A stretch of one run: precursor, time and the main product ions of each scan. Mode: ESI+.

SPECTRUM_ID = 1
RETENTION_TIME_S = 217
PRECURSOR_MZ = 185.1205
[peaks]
85.027 ... 33; 97.068 ... 56
98.110 ... 41; 107.087 ... 33
111.113 ... 34; 121.102 ... 61
122.103 ... 34; 133.116 ... 34
139.112 ... 100; 145.101 ... 34
163.116 ... 52; 165.061 ... 35
167.101 ... 41; 168.077 ... 33

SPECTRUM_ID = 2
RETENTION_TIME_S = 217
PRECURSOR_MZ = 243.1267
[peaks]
99.008 ... 48; 115.043 ... 23
119.088 ... 26; 139.075 ... 26
161.098 ... 56; 162.103 ... 36
179.105 ... 39; 187.083 ... 21
189.094 ... 31; 197.119 ... 83
207.106 ... 30; 219.113 ... 23
225.110 ... 100; 243.125 ... 85

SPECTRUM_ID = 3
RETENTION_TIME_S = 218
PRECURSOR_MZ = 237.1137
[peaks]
127.072 ... 31; 137.093 ... 30
140.080 ... 32; 161.100 ... 30
175.048 ... 35; 177.092 ... 32
191.107 ... 32; 195.100 ... 100
211.061 ... 34; 212.092 ... 36
213.108 ... 48; 214.041 ... 32
218.187 ... 32; 219.138 ... 38

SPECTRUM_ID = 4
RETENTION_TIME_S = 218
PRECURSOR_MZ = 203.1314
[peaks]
114.964 ... 70; 124.048 ... 76
129.067 ... 78; 130.041 ... 67
139.116 ... 71; 165.062 ... 65
167.052 ... 64; 170.988 ... 69
171.032 ... 57; 180.126 ... 62
185.121 ... 100; 187.134 ... 67
191.115 ... 69; 192.079 ... 85

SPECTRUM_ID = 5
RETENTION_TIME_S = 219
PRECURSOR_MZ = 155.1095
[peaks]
85.029 ... 10; 93.071 ... 9
95.085 ... 24; 99.044 ... 9
100.036 ... 4; 101.060 ... 6
109.102 ... 12; 113.060 ... 7
114.063 ... 4; 115.040 ... 4
119.086 ... 16; 122.048 ... 4
137.096 ... 16; 155.107 ... 100

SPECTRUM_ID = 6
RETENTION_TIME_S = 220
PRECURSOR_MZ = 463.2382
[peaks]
107.049 ... 99; 131.048 ... 35
171.085 ... 31; 173.060 ... 41
187.114 ... 46; 189.127 ... 35
249.152 ... 30; 283.171 ... 87
284.175 ... 35; 307.171 ... 100
349.182 ... 58; 373.177 ... 38
409.205 ... 30; 461.249 ... 31

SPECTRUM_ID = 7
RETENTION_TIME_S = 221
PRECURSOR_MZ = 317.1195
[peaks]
107.050 ... 51; 146.997 ... 12
147.086 ... 12; 155.107 ... 11
159.000 ... 15; 185.037 ... 29
186.042 ... 11; 201.011 ... 17
231.070 ... 17; 251.096 ... 12
291.041 ... 13; 294.973 ... 11
298.101 ... 12; 317.116 ... 100

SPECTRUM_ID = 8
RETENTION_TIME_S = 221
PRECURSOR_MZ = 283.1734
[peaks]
107.050 ... 100; 108.053 ... 8
121.061 ... 10; 123.042 ... 8
147.078 ... 14; 151.120 ... 6
161.091 ... 6; 174.067 ... 6
189.128 ... 25; 202.044 ... 6
202.117 ... 6; 205.125 ... 6
239.124 ... 12; 258.106 ... 7

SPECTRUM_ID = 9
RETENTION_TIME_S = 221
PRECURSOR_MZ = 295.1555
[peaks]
127.121 ... 17; 151.081 ... 16
153.098 ... 17; 167.075 ... 16
188.101 ... 17; 218.117 ... 17
241.070 ... 17; 247.077 ... 15
249.112 ... 26; 250.055 ... 15
267.116 ... 20; 277.176 ... 15
293.174 ... 15; 295.153 ... 100

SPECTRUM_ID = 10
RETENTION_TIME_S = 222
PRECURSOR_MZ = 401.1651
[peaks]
151.049 ... 35; 167.070 ... 35
183.071 ... 44; 189.109 ... 35
205.086 ... 40; 217.087 ... 47
247.095 ... 50; 248.107 ... 54
315.082 ... 62; 322.122 ... 35
330.113 ... 50; 383.150 ... 100
399.202 ... 65; 401.164 ... 70

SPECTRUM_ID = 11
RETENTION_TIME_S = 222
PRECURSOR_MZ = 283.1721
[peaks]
107.047 ... 100; 119.087 ... 25
158.023 ... 30; 180.070 ... 25
186.005 ... 32; 198.086 ... 30
204.071 ... 28; 251.122 ... 27
257.090 ... 25; 260.108 ... 27
261.033 ... 30; 261.091 ... 26
266.141 ... 34; 271.086 ... 31

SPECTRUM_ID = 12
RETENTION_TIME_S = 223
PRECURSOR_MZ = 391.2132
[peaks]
118.077 ... 16; 227.127 ... 21
239.093 ... 15; 245.141 ... 20
276.143 ... 14; 350.131 ... 14
358.187 ... 16; 359.145 ... 18
359.994 ... 17; 373.192 ... 15
379.098 ... 16; 389.190 ... 14
389.254 ... 18; 391.209 ... 100

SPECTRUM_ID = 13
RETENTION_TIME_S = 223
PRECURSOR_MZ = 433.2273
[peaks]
140.960 ... 52; 147.081 ... 69
165.016 ... 50; 170.107 ... 47
181.055 ... 67; 183.060 ... 53
281.076 ... 56; 307.177 ... 81
371.146 ... 50; 392.340 ... 48
417.227 ... 49; 417.266 ... 52
431.213 ... 49; 433.231 ... 100

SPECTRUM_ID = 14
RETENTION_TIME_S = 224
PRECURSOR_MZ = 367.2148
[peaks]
99.045 ... 33; 108.092 ... 32
123.046 ... 44; 145.102 ... 31
153.093 ... 31; 155.107 ... 48
234.135 ... 31; 241.119 ... 36
257.163 ... 36; 267.160 ... 52
276.208 ... 49; 293.096 ... 43
365.194 ... 100; 365.229 ... 83

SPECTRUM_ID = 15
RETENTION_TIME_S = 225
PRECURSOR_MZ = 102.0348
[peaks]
79.017 ... 100; 79.072 ... 9
82.020 ... 13; 84.081 ... 10
88.023 ... 95; 91.027 ... 13
97.030 ... 34; 98.033 ... 14

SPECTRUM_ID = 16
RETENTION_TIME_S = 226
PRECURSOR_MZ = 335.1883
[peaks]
149.067 ... 7; 195.059 ... 7
221.117 ... 6; 273.174 ... 6
283.135 ... 6; 301.110 ... 5
304.129 ... 5; 308.102 ... 5
309.112 ... 6; 318.216 ... 5
319.232 ... 5; 333.165 ... 7
333.206 ... 9; 335.185 ... 100

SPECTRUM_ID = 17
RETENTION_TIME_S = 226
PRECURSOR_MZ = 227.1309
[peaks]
95.085 ... 13; 107.085 ... 9
121.100 ... 7; 135.116 ... 22
143.959 ... 10; 145.103 ... 16
149.101 ... 6; 163.113 ... 54
177.087 ... 6; 181.121 ... 9
184.212 ... 6; 209.118 ... 29
225.040 ... 6; 227.128 ... 100

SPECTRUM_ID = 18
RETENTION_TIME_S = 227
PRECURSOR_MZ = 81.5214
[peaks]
79.019 ... 100

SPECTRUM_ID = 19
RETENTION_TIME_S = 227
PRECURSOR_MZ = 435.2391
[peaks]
144.080 ... 17; 225.103 ... 8
248.889 ... 10; 251.101 ... 8
285.161 ... 9; 293.127 ... 9
315.054 ... 9; 369.190 ... 8
396.102 ... 9; 415.144 ... 9
416.232 ... 12; 433.226 ... 12
433.261 ... 29; 435.236 ... 100

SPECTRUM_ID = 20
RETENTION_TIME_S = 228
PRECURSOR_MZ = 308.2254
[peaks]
105.070 ... 27; 149.104 ... 25
156.110 ... 33; 161.062 ... 24
208.091 ... 27; 233.097 ... 28
243.092 ... 27; 255.112 ... 30
256.095 ... 27; 266.142 ... 26
280.099 ... 28; 287.131 ... 31
290.204 ... 25; 308.223 ... 100

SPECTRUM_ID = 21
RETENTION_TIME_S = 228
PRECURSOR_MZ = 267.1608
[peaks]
83.954 ... 24; 97.098 ... 32
107.046 ... 24; 165.098 ... 32
172.038 ... 29; 177.089 ... 24
177.129 ... 24; 183.104 ... 35
188.101 ... 29; 214.076 ... 24
222.115 ... 25; 243.117 ... 33
250.140 ... 25; 267.157 ... 100

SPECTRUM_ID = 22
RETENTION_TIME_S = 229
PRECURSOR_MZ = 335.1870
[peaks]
109.063 ... 6; 112.083 ... 6
162.061 ... 7; 173.068 ... 6
200.085 ... 6; 241.113 ... 6
245.138 ... 6; 252.152 ... 6
256.127 ... 6; 298.219 ... 7
313.153 ... 6; 333.162 ... 14
333.202 ... 8; 335.183 ... 100

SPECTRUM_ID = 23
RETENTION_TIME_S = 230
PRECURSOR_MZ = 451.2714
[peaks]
123.043 ... 9; 123.082 ... 15
125.096 ... 9; 221.110 ... 9
225.110 ... 8; 277.098 ... 8
277.152 ... 9; 295.150 ... 8
335.146 ... 12; 393.212 ... 10
413.211 ... 9; 449.158 ... 9
449.248 ... 33; 451.266 ... 100

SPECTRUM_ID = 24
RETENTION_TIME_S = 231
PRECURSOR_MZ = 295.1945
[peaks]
95.086 ... 64; 100.084 ... 39
125.063 ... 38; 161.133 ... 40
173.100 ... 45; 177.163 ... 39
181.119 ... 49; 209.116 ... 75
219.084 ... 42; 227.093 ... 38
237.103 ... 37; 276.159 ... 44
279.143 ... 45; 293.176 ... 100

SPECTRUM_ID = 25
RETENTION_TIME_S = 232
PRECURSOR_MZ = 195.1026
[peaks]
91.058 ... 40; 109.101 ... 37
118.032 ... 40; 119.087 ... 37
125.036 ... 38; 151.113 ... 72
157.016 ... 64; 161.060 ... 42
171.066 ... 45; 172.067 ... 34
172.982 ... 35; 175.080 ... 40
177.084 ... 42; 195.103 ... 100

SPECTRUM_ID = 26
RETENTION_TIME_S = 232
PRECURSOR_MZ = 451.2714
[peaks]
171.032 ... 10; 234.122 ... 10
237.110 ... 14; 249.133 ... 10
316.135 ... 10; 335.183 ... 13
370.108 ... 10; 373.154 ... 13
387.142 ... 14; 391.186 ... 11
393.233 ... 21; 433.257 ... 12
449.251 ... 57; 451.266 ... 100

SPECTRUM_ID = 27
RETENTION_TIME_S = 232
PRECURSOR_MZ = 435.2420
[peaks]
121.100 ... 8; 167.069 ... 8
184.093 ... 10; 189.114 ... 9
237.112 ... 10; 318.177 ... 10
319.165 ... 9; 389.201 ... 9
404.108 ... 11; 406.861 ... 8
433.177 ... 9; 433.221 ... 15
433.258 ... 30; 435.240 ... 100

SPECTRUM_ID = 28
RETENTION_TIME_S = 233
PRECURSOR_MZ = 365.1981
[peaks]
123.055 ... 18; 139.041 ... 19
167.068 ... 34; 168.072 ... 30
179.070 ... 35; 195.100 ... 20
251.121 ... 24; 259.127 ... 18
312.090 ... 18; 313.100 ... 19
321.100 ... 29; 363.175 ... 31
363.210 ... 42; 365.200 ... 100

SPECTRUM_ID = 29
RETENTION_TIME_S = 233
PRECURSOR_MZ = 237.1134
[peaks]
123.119 ... 9; 141.050 ... 11
155.085 ... 10; 171.060 ... 11
173.044 ... 9; 186.094 ... 11
189.087 ... 9; 193.081 ... 9
195.100 ... 9; 209.117 ... 9
219.008 ... 10; 219.140 ... 9
225.096 ... 10; 237.112 ... 100

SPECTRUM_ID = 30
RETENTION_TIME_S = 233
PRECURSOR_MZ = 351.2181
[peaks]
125.098 ... 13; 137.060 ... 13
139.083 ... 16; 142.049 ... 13
175.889 ... 13; 183.133 ... 18
189.092 ... 23; 209.156 ... 14
265.045 ... 14; 290.207 ... 14
305.184 ... 17; 317.106 ... 16
349.191 ... 20; 351.217 ... 100

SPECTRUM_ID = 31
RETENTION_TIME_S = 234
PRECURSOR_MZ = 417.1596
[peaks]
151.035 ... 59; 181.053 ... 92
191.072 ... 76; 213.111 ... 71
243.120 ... 96; 263.163 ... 60
323.112 ... 60; 369.121 ... 60
373.139 ... 65; 385.202 ... 59
399.144 ... 100; 401.284 ... 59
415.187 ... 61; 417.159 ... 72

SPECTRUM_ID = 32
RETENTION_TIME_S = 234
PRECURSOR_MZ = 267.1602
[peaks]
109.071 ... 33; 125.061 ... 34
139.979 ... 27; 143.040 ... 31
169.072 ... 29; 189.901 ... 32
199.067 ... 26; 211.041 ... 31
225.263 ... 29; 232.128 ... 30
249.142 ... 90; 249.180 ... 29
260.159 ... 30; 267.159 ... 100

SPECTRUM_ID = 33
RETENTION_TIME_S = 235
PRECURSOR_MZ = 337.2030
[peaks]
95.086 ... 11; 123.076 ... 11
194.200 ... 11; 201.134 ... 11
223.035 ... 11; 228.061 ... 15
275.135 ... 13; 285.174 ... 11
317.230 ... 11; 319.183 ... 14
320.189 ... 12; 325.108 ... 11
335.185 ... 35; 337.200 ... 100

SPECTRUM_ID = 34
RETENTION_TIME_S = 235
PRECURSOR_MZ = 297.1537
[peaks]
99.080 ... 40; 155.111 ... 31
189.079 ... 30; 194.076 ... 48
199.076 ... 78; 223.077 ... 52
237.091 ... 58; 251.157 ... 27
254.156 ... 29; 276.139 ... 28
279.139 ... 100; 280.142 ... 30
281.184 ... 28; 297.150 ... 96

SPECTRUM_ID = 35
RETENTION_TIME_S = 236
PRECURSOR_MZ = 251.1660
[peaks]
93.073 ... 4; 141.091 ... 4
151.115 ... 7; 162.066 ... 4
189.136 ... 4; 191.146 ... 5
193.082 ... 4; 212.000 ... 4
212.101 ... 4; 215.143 ... 4
222.100 ... 4; 233.153 ... 6
240.098 ... 4; 251.164 ... 100

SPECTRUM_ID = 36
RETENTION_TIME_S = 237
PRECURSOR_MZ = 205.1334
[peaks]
140.083 ... 22; 141.055 ... 21
156.043 ... 25; 157.082 ... 23
162.980 ... 22; 172.059 ... 23
177.092 ... 24; 179.076 ... 22
186.086 ... 26; 186.116 ... 22
193.101 ... 33; 201.097 ... 22
203.106 ... 22; 205.133 ... 100

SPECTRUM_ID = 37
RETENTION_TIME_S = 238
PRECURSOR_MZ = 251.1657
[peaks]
85.064 ... 14; 93.071 ... 14
97.064 ... 16; 117.999 ... 19
129.072 ... 14; 133.105 ... 15
151.109 ... 21; 157.111 ... 16
163.051 ... 16; 167.081 ... 14
173.139 ... 14; 182.063 ... 19
230.123 ... 15; 251.164 ... 100

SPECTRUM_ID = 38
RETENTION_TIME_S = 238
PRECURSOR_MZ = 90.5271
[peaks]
79.018 ... 67; 81.523 ... 28
88.024 ... 100; 88.135 ... 22
88.194 ... 9; 88.247 ... 20
88.526 ... 36; 89.026 ... 39
90.527 ... 37

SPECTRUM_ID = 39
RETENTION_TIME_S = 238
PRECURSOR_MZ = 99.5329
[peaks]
76.516 ... 100; 79.014 ... 66

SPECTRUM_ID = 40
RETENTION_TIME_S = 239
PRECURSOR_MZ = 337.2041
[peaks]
109.061 ... 3; 125.074 ... 3
135.079 ... 3; 163.041 ... 3
167.071 ... 14; 171.066 ... 3
196.094 ... 3; 280.109 ... 3
285.215 ... 3; 308.091 ... 3
318.124 ... 3; 319.186 ... 3
335.182 ... 7; 337.200 ... 100

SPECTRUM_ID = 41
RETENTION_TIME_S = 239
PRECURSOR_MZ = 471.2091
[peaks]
159.081 ... 26; 179.085 ... 12
188.100 ... 13; 215.123 ... 12
217.121 ... 12; 231.114 ... 12
235.068 ... 24; 261.109 ... 20
276.136 ... 11; 309.149 ... 100
310.157 ... 18; 469.248 ... 28
469.293 ... 20; 469.325 ... 12

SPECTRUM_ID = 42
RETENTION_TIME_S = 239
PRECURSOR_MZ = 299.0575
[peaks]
109.063 ... 72; 111.086 ... 70
141.026 ... 77; 141.095 ... 69
153.017 ... 82; 180.038 ... 72
186.094 ... 86; 200.998 ... 67
213.005 ... 89; 227.146 ... 68
253.069 ... 74; 257.247 ... 100
280.106 ... 69; 282.111 ... 71

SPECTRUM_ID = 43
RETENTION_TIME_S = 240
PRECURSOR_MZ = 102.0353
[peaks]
75.011 ... 13; 79.017 ... 100
79.097 ... 6; 80.011 ... 13
82.021 ... 15; 84.959 ... 10
88.025 ... 84; 89.013 ... 14
89.941 ... 9; 91.025 ... 11
97.027 ... 13; 100.035 ... 13

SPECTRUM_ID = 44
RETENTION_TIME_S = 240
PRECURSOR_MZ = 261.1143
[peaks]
149.055 ... 6; 160.066 ... 6
162.988 ... 5; 167.037 ... 6
185.099 ... 6; 204.097 ... 6
216.105 ... 5; 222.088 ... 5
228.077 ... 6; 230.118 ... 5
235.171 ... 6; 240.107 ... 6
250.115 ... 11; 261.112 ... 100

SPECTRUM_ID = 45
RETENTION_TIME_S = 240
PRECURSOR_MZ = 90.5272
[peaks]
76.513 ... 35; 79.017 ... 40
79.734 ... 6; 88.024 ... 100
88.503 ... 35

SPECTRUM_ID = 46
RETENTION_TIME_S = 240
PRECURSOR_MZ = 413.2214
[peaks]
99.042 ... 31; 159.113 ... 38
160.119 ... 34; 273.086 ... 32
279.234 ... 34; 285.148 ... 34
327.150 ... 34; 333.175 ... 36
337.212 ... 31; 338.203 ... 55
377.230 ... 33; 394.171 ... 38
411.195 ... 100; 411.275 ... 36

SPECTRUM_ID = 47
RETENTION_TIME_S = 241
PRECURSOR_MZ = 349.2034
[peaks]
135.120 ... 11; 149.096 ... 11
173.102 ... 18; 175.083 ... 13
191.104 ... 18; 205.099 ... 12
223.059 ... 15; 303.113 ... 13
327.179 ... 13; 333.216 ... 12
341.671 ... 13; 342.101 ... 12
347.180 ... 46; 349.200 ... 100

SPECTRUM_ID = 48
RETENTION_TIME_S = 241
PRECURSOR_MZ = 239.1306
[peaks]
81.076 ... 47; 97.066 ... 35
99.083 ... 35; 163.078 ... 100
170.076 ... 35; 177.115 ... 38
179.071 ... 42; 179.110 ... 36
184.077 ... 65; 198.108 ... 40
207.076 ... 48; 213.943 ... 41
218.167 ... 46; 239.128 ... 75

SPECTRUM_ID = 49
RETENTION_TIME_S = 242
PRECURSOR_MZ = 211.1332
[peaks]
81.072 ... 14; 98.073 ... 18
109.063 ... 15; 126.009 ... 13
135.119 ... 20; 149.068 ... 17
163.089 ... 14; 191.074 ... 14
192.071 ... 14; 199.059 ... 16
200.091 ... 15; 201.075 ... 15
201.159 ... 12; 211.131 ... 100

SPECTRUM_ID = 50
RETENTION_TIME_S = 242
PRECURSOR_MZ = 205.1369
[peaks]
87.043 ... 100; 97.102 ... 26
100.989 ... 30; 129.095 ... 25
134.106 ... 23; 165.065 ... 27
169.054 ... 22; 172.093 ... 34
178.127 ... 30; 183.020 ... 26
183.079 ... 61; 185.099 ... 38
193.101 ... 34; 194.120 ... 25

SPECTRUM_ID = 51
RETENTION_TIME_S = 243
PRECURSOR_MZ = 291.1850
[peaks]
93.069 ... 20; 107.084 ... 33
153.091 ... 19; 191.110 ... 21
199.135 ... 28; 217.147 ... 56
227.036 ... 21; 227.126 ... 30
245.139 ... 31; 246.144 ... 28
260.118 ... 22; 266.145 ... 22
267.120 ... 21; 273.170 ... 100

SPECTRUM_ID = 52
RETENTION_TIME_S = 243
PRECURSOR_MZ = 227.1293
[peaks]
90.937 ... 33; 98.960 ... 30
117.984 ... 30; 131.017 ... 29
161.968 ... 39; 162.031 ... 31
169.111 ... 29; 185.105 ... 31
187.081 ... 37; 189.071 ... 36
193.098 ... 33; 197.082 ... 32
209.162 ... 50; 227.128 ... 100

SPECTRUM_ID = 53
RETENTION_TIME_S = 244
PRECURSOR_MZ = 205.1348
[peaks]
87.043 ... 26; 109.002 ... 27
119.044 ... 26; 123.037 ... 29
123.084 ... 27; 151.071 ... 26
162.028 ... 26; 173.084 ... 26
181.063 ... 32; 183.085 ... 36
192.107 ... 27; 201.100 ... 33
202.100 ... 33; 205.132 ... 100

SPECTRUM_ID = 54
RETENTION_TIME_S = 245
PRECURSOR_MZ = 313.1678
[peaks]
109.061 ... 22; 126.093 ... 25
149.062 ... 42; 159.078 ... 27
183.097 ... 24; 207.105 ... 25
248.054 ... 27; 271.057 ... 28
272.205 ... 32; 278.097 ... 23
281.089 ... 57; 293.207 ... 23
311.184 ... 32; 313.164 ... 100

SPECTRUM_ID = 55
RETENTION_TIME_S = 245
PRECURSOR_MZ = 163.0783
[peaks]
103.050 ... 18; 105.035 ... 57
105.072 ... 20; 118.968 ... 13
121.041 ... 21; 128.021 ... 14
131.053 ... 19; 134.048 ... 22
139.988 ... 21; 145.999 ... 14
147.047 ... 15; 153.091 ... 20
153.113 ... 15; 163.076 ... 100

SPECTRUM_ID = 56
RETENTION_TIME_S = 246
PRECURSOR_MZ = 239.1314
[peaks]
105.034 ... 33; 106.037 ... 13
119.940 ... 7; 121.102 ... 6
154.095 ... 7; 163.076 ... 100
164.079 ... 14; 187.111 ... 6
198.111 ... 6; 211.067 ... 6
218.099 ... 7; 223.216 ... 6
227.110 ... 7; 228.116 ... 6

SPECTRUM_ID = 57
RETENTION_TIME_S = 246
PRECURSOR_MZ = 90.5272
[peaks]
79.018 ... 100; 81.519 ... 18
87.694 ... 5; 88.023 ... 38
88.505 ... 7; 88.608 ... 8
90.526 ... 21

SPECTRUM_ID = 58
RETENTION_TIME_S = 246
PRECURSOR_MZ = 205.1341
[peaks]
135.117 ... 54; 141.090 ... 72
145.073 ... 87; 146.038 ... 67
148.034 ... 70; 153.064 ... 60
171.047 ... 52; 172.064 ... 70
177.108 ... 73; 178.120 ... 58
179.126 ... 60; 193.126 ... 63
201.097 ... 64; 205.131 ... 100

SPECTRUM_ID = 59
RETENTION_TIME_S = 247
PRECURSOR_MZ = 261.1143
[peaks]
105.070 ... 5; 123.081 ... 15
124.090 ... 6; 127.110 ... 5
151.077 ... 27; 152.078 ... 9
197.117 ... 36; 197.168 ... 7
215.128 ... 11; 220.108 ... 6
229.076 ... 6; 243.159 ... 29
244.160 ... 8; 261.112 ... 100

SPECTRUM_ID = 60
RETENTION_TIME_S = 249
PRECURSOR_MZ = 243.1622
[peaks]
109.065 ... 22; 141.126 ... 21
143.107 ... 20; 151.075 ... 37
167.140 ... 21; 173.063 ... 19
184.077 ... 24; 185.083 ... 19
196.141 ... 19; 197.120 ... 19
203.112 ... 24; 208.175 ... 20
226.182 ... 100; 227.175 ... 28

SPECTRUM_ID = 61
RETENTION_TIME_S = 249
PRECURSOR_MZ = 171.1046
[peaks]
81.068 ... 7; 83.050 ... 5
83.086 ... 5; 85.065 ... 7
93.071 ... 4; 99.044 ... 18
101.023 ... 17; 107.087 ... 19
111.045 ... 12; 115.040 ... 6
125.097 ... 12; 135.080 ... 6
153.094 ... 6; 171.102 ... 100

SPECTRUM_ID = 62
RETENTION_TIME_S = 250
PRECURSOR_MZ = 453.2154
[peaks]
104.115 ... 8; 209.080 ... 24
251.131 ... 9; 261.110 ... 13
265.111 ... 13; 333.218 ... 9
389.201 ... 10; 393.219 ... 12
393.295 ... 11; 395.225 ... 9
414.163 ... 9; 415.239 ... 10
451.269 ... 69; 453.209 ... 100

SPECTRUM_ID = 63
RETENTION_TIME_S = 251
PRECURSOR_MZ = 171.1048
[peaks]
85.063 ... 6; 95.052 ... 4
97.106 ... 3; 99.046 ... 13
101.026 ... 12; 107.085 ... 20
111.046 ... 10; 111.079 ... 3
115.041 ... 6; 125.097 ... 7
135.080 ... 4; 150.013 ... 3
153.091 ... 9; 171.103 ... 100

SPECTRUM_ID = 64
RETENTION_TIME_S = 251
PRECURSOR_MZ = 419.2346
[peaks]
125.098 ... 15; 153.089 ... 8
157.088 ... 21; 171.101 ... 15
213.112 ... 46; 214.116 ... 11
227.128 ... 37; 231.124 ... 31
245.140 ... 30; 383.210 ... 12
384.209 ... 13; 401.216 ... 100
402.222 ... 29; 419.238 ... 37

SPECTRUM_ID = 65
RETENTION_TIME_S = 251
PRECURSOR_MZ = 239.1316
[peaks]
105.032 ... 38; 115.000 ... 12
117.090 ... 30; 123.044 ... 24
132.044 ... 14; 163.076 ... 100
163.110 ... 12; 164.081 ... 12
179.073 ... 13; 212.919 ... 13
223.166 ... 14; 227.115 ... 13
228.131 ... 13; 239.130 ... 32

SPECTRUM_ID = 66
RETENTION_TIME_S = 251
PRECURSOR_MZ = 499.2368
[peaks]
151.076 ... 16; 151.110 ... 16
172.090 ... 14; 221.137 ... 16
225.153 ... 21; 261.110 ... 100
262.116 ... 32; 267.139 ... 12
271.098 ... 15; 282.131 ... 11
452.107 ... 14; 496.221 ... 12
497.245 ... 17; 497.318 ... 15

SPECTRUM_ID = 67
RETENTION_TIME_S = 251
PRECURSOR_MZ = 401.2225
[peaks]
111.078 ... 19; 125.098 ... 18
171.102 ... 22; 185.015 ... 13
211.128 ... 34; 213.110 ... 33
227.125 ... 20; 244.095 ... 14
316.157 ... 14; 367.244 ... 20
381.264 ... 16; 382.127 ... 14
385.258 ... 23; 401.218 ... 100

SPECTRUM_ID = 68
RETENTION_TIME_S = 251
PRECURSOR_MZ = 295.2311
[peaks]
91.058 ... 28; 99.081 ... 35
109.102 ... 32; 123.117 ... 48
125.100 ... 28; 151.121 ... 37
163.113 ... 42; 165.131 ... 49
169.129 ... 26; 179.141 ... 39
189.117 ... 33; 193.123 ... 37
277.214 ... 100; 278.222 ... 28

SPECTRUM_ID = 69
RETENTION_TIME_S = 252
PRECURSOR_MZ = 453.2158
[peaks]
109.063 ... 5; 199.110 ... 6
223.118 ... 5; 235.087 ... 6
239.124 ... 7; 249.111 ... 6
251.093 ... 5; 293.148 ... 5
351.667 ... 5; 434.264 ... 5
435.259 ... 5; 447.199 ... 5
451.268 ... 42; 453.211 ... 100

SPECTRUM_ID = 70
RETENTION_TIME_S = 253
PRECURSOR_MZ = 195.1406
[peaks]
85.027 ... 64; 131.083 ... 69
139.008 ... 65; 147.004 ... 68
149.133 ... 100; 152.943 ... 62
162.064 ... 64; 174.099 ... 72
176.082 ... 62; 176.103 ... 74
177.125 ... 62; 184.093 ... 73
186.997 ... 63; 195.142 ... 94

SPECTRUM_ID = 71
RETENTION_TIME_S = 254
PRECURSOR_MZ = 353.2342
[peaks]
95.053 ... 4; 95.090 ... 6
137.098 ... 4; 158.081 ... 4
183.096 ... 4; 224.097 ... 4
258.150 ... 4; 296.082 ... 4
300.161 ... 4; 302.714 ... 5
342.196 ... 4; 351.169 ... 7
351.214 ... 18; 353.231 ... 100

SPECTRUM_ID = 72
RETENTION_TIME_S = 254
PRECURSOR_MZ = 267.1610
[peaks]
98.989 ... 9; 161.072 ... 9
201.077 ... 8; 202.103 ... 10
211.843 ... 11; 215.117 ... 9
227.059 ... 9; 231.126 ... 8
233.158 ... 15; 247.112 ... 9
249.259 ... 8; 250.118 ... 10
262.082 ... 9; 267.158 ... 100

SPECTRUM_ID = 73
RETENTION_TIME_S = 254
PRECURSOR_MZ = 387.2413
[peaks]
143.114 ... 32; 167.074 ... 28
179.108 ... 23; 227.101 ... 23
248.126 ... 24; 251.154 ... 23
307.208 ... 23; 315.191 ... 36
368.237 ... 39; 369.232 ... 34
369.241 ... 31; 371.258 ... 22
385.291 ... 23; 387.237 ... 100

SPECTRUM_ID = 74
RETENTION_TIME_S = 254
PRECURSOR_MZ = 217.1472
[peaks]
99.081 ... 100; 108.090 ... 46
170.073 ... 38; 171.105 ... 86
172.051 ... 41; 172.138 ... 46
175.114 ... 42; 184.085 ... 54
191.046 ... 42; 193.084 ... 32
198.131 ... 56; 213.125 ... 31
215.091 ... 33

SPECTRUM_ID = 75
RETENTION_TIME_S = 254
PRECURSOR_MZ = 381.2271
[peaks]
123.079 ... 17; 125.059 ... 16
155.102 ... 16; 247.154 ... 16
265.150 ... 20; 307.145 ... 28
323.186 ... 24; 335.157 ... 17
342.090 ... 17; 379.137 ... 19
379.171 ... 16; 379.210 ... 41
379.246 ... 76; 381.224 ... 100

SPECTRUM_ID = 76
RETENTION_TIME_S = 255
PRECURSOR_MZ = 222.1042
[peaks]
105.066 ... 33; 135.075 ... 31
140.960 ... 36; 143.069 ... 32
149.096 ... 30; 161.095 ... 30
179.068 ... 30; 180.020 ... 31
185.139 ... 32; 209.100 ... 32
210.123 ... 31; 211.090 ... 30
220.117 ... 35; 222.104 ... 100

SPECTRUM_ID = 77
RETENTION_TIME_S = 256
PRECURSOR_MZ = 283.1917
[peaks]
89.058 ... 38; 93.068 ... 42
125.059 ... 40; 133.098 ... 41
151.052 ... 37; 217.165 ... 38
222.114 ... 43; 248.167 ... 43
249.183 ... 45; 252.085 ... 38
263.110 ... 66; 264.108 ... 80
265.177 ... 39; 283.191 ... 100

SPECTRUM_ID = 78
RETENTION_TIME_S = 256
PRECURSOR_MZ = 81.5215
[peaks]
79.018 ... 100; 79.519 ... 43

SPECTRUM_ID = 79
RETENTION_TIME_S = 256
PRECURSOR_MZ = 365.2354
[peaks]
95.088 ... 9; 121.067 ... 10
141.102 ... 10; 161.059 ... 10
163.112 ... 9; 167.076 ... 14
168.067 ... 10; 193.087 ... 9
252.136 ... 9; 267.154 ... 9
289.239 ... 10; 296.144 ... 9
363.201 ... 21; 365.233 ... 100

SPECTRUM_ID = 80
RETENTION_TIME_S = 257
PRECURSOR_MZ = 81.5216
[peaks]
75.006 ... 100

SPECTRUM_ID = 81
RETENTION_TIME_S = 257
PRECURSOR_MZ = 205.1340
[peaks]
110.973 ... 59; 164.993 ... 49
166.084 ... 69; 174.083 ... 77
178.110 ... 49; 180.996 ... 72
185.102 ... 100; 187.138 ... 60
193.097 ... 87; 194.953 ... 57
195.078 ... 56; 202.081 ... 60
202.100 ... 83; 203.120 ... 87

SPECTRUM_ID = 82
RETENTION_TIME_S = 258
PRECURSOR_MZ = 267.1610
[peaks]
99.116 ... 40; 157.086 ... 45
171.113 ... 40; 178.057 ... 49
189.123 ... 48; 195.034 ... 50
197.048 ... 46; 207.105 ... 55
211.073 ... 41; 217.098 ... 41
221.051 ... 44; 225.150 ... 100
238.125 ... 48; 254.074 ... 40

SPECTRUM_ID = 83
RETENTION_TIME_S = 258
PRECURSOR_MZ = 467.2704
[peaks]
83.048 ... 25; 95.048 ... 41
151.118 ... 28; 163.112 ... 26
187.078 ... 24; 201.095 ... 24
249.114 ... 49; 271.096 ... 28
281.159 ... 25; 295.230 ... 26
368.170 ... 24; 391.198 ... 24
421.227 ... 25; 465.280 ... 100

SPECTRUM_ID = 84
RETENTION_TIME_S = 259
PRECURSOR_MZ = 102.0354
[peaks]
78.964 ... 17; 79.018 ... 100
82.021 ... 17; 88.023 ... 81
90.924 ... 6; 91.030 ... 14
93.000 ... 19; 94.120 ... 20
97.032 ... 45; 100.034 ... 17
100.133 ... 5

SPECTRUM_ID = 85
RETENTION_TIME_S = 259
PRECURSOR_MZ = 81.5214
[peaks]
79.018 ... 100; 79.189 ... 26

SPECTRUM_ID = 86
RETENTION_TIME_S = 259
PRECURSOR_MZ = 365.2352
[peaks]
141.093 ... 15; 155.112 ... 14
167.072 ... 18; 191.109 ... 15
297.931 ... 14; 314.118 ... 15
319.200 ... 14; 335.106 ... 14
345.137 ... 14; 346.132 ... 14
347.196 ... 13; 355.173 ... 14
363.214 ... 43; 365.230 ... 100

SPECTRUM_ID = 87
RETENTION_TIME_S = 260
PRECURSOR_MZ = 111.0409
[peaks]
77.993 ... 61; 79.017 ... 64
79.997 ... 50; 86.941 ... 35
87.006 ... 51; 88.023 ... 100
89.006 ... 57; 91.026 ... 48
97.025 ... 60; 100.012 ... 60
100.034 ... 62; 102.036 ... 57
106.017 ... 55; 109.019 ... 54

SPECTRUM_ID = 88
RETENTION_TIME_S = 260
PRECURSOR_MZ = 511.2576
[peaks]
99.044 ... 14; 175.113 ... 14
267.168 ... 15; 332.202 ... 15
349.116 ... 15; 438.096 ... 14
451.193 ... 14; 474.657 ... 14
489.142 ... 18; 508.266 ... 24
509.239 ... 18; 509.274 ... 25
509.305 ... 44; 511.254 ... 100

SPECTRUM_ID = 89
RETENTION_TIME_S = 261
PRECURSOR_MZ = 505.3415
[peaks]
143.107 ... 6; 153.091 ... 7
161.103 ... 6; 205.085 ... 7
223.092 ... 6; 289.142 ... 8
293.171 ... 6; 373.158 ... 6
406.191 ... 6; 422.745 ... 6
430.824 ... 6; 487.336 ... 6
503.291 ... 8; 505.334 ... 100

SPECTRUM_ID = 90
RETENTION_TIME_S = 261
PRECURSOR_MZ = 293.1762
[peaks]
99.039 ... 77; 107.089 ... 49
111.086 ... 50; 123.042 ... 100
153.089 ... 59; 163.112 ... 57
177.087 ... 52; 183.104 ... 56
199.028 ... 53; 238.193 ... 53
264.116 ... 52; 277.152 ... 52
277.185 ... 52; 293.176 ... 94

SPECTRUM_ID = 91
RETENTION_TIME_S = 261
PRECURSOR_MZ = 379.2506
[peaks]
87.047 ... 91; 123.039 ... 90
123.121 ... 91; 147.120 ... 77
151.039 ... 74; 163.112 ... 75
179.030 ... 80; 212.098 ... 85
236.101 ... 83; 279.101 ... 84
341.666 ... 100; 359.222 ... 76
377.160 ... 81; 377.291 ... 86

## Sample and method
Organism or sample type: Homo sapiens
MS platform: maXis
This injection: time: 4 months after first collection (Time2); method: maXis Impact, ESI positive; extract: ethanol-water (1:1); material: phone surface swab
Title: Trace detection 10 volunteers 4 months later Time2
